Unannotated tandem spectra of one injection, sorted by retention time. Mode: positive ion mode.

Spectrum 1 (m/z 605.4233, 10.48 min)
strong (>30%): 605.422
medium (5-30%): 123.042 197.076 603.428

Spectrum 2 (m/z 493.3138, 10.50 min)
strong (>30%): 493.312
medium (5-30%): 490.343 491.260 491.357

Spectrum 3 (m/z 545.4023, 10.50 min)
strong (>30%): 545.403
medium (5-30%): 543.383

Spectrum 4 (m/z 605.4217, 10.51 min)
strong (>30%): 605.425
medium (5-30%): 603.414
weak (<5%): 181.085 361.241 602.472 603.315

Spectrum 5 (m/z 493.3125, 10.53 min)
strong (>30%): 493.314
medium (5-30%): 490.342
weak (<5%): 123.042 235.100 491.261 491.303 491.354

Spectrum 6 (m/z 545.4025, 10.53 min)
strong (>30%): 545.403
medium (5-30%): 543.393
weak (<5%): 237.113 269.135 487.417 543.289

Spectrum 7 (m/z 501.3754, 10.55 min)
strong (>30%): 501.376
medium (5-30%): 499.363

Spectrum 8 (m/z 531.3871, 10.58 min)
strong (>30%): 531.387
medium (5-30%): 529.422
weak (<5%): 528.384 529.374

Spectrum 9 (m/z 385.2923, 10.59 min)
strong (>30%): 385.293
medium (5-30%): 95.085 121.064 237.112 324.328
weak (<5%): 183.063 255.119 325.328

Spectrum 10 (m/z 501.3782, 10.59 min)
strong (>30%): 501.377
medium (5-30%): 237.111 499.363
weak (<5%): 137.057 235.130

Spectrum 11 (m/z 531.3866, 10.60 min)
strong (>30%): 531.386
medium (5-30%): 529.414
weak (<5%): 165.088 529.466

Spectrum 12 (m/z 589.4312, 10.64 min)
strong (>30%): 589.429
medium (5-30%): 587.409
weak (<5%): 181.086

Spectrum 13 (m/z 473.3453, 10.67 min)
strong (>30%): 473.345
medium (5-30%): 471.359
weak (<5%): 111.045

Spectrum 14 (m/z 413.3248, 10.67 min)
strong (>30%): 413.324
medium (5-30%): 153.093 181.083

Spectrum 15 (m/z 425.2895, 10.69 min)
strong (>30%): 425.290
medium (5-30%): 237.113 423.240
weak (<5%): 179.073 251.125

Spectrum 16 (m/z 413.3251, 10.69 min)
strong (>30%): 413.326
medium (5-30%): 396.421

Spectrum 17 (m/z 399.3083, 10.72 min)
strong (>30%): 399.309
weak (<5%): 121.065 122.072 233.192 382.401

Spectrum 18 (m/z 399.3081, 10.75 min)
strong (>30%): 399.310
medium (5-30%): 121.065
weak (<5%): 102.095 165.094

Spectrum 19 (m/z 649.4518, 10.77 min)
strong (>30%): 649.450
medium (5-30%): 161.099 263.130 646.483 647.465

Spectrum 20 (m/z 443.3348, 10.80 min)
strong (>30%): 443.337
weak (<5%): 123.042 233.193 261.137 441.320

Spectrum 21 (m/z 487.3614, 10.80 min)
strong (>30%): 487.360
weak (<5%): 431.339 485.231 485.302 485.373

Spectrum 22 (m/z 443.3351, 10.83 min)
strong (>30%): 443.333
weak (<5%): 123.041 197.078 211.097 237.147 261.131 277.218 441.311

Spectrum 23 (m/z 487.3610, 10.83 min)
strong (>30%): 487.360
weak (<5%): 251.128 485.357

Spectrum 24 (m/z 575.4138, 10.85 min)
strong (>30%): 575.412
medium (5-30%): 573.399
weak (<5%): 573.300 573.360

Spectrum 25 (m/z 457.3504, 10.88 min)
strong (>30%): 457.351
weak (<5%): 181.083 455.339

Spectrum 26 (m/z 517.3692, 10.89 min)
strong (>30%): 517.370
medium (5-30%): 515.354 515.391

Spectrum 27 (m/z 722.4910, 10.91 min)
strong (>30%): 495.267 551.327 552.333 607.393 663.454 664.459 685.437
medium (5-30%): 439.202 440.202 496.267 497.267 553.338 608.396 609.399 665.469 686.439
weak (<5%): 109.104 179.066 361.234 383.149 719.488 720.520

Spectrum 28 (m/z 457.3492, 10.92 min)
strong (>30%): 457.350
weak (<5%): 267.129 455.324

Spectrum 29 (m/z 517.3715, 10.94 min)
strong (>30%): 517.372
medium (5-30%): 515.384
weak (<5%): 515.287

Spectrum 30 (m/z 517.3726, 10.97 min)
strong (>30%): 517.372
medium (5-30%): 181.083 515.391
weak (<5%): 123.081 271.111

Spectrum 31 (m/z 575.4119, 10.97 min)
strong (>30%): 575.413
medium (5-30%): 573.445
weak (<5%): 181.082 221.114 251.128 573.368

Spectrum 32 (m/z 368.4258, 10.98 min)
strong (>30%): 368.426
medium (5-30%): 123.041 133.089
weak (<5%): 60.081 179.066

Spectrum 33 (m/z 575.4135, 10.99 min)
strong (>30%): 575.413
medium (5-30%): 573.431
weak (<5%): 123.041 197.081

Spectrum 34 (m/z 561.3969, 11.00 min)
strong (>30%): 561.398
medium (5-30%): 163.075 195.120 559.383 559.426
weak (<5%): 124.088 558.441

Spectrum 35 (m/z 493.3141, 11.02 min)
strong (>30%): 493.316
medium (5-30%): 490.353 491.320
weak (<5%): 347.192 491.271

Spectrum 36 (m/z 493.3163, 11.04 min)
strong (>30%): 493.315
medium (5-30%): 490.345 491.268 491.303 491.352

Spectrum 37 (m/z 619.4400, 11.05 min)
strong (>30%): 540.007 619.440
medium (5-30%): 291.939 331.955 353.956 361.240 393.977 455.989 475.995 477.988 558.015 617.430
weak (<5%): 269.941 413.972 415.972 478.993 602.031 617.322

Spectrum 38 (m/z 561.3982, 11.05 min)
strong (>30%): 561.398
medium (5-30%): 559.385 559.420
weak (<5%): 558.437

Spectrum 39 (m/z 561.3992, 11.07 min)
strong (>30%): 561.397
medium (5-30%): 559.380 559.415

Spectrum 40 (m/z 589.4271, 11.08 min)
strong (>30%): 589.426
medium (5-30%): 123.044 197.077 587.419
weak (<5%): 313.158 587.376

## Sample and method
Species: Homo sapiens
Mass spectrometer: maXis
Study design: Human urine from 10 individuals was aliquoted in biological triplicates and stored under five different conditions. The study compares how storage method affects the urine metabolome.
Run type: standard
Material: standard mix
Dataset: Urine Storage Study 5.16.22
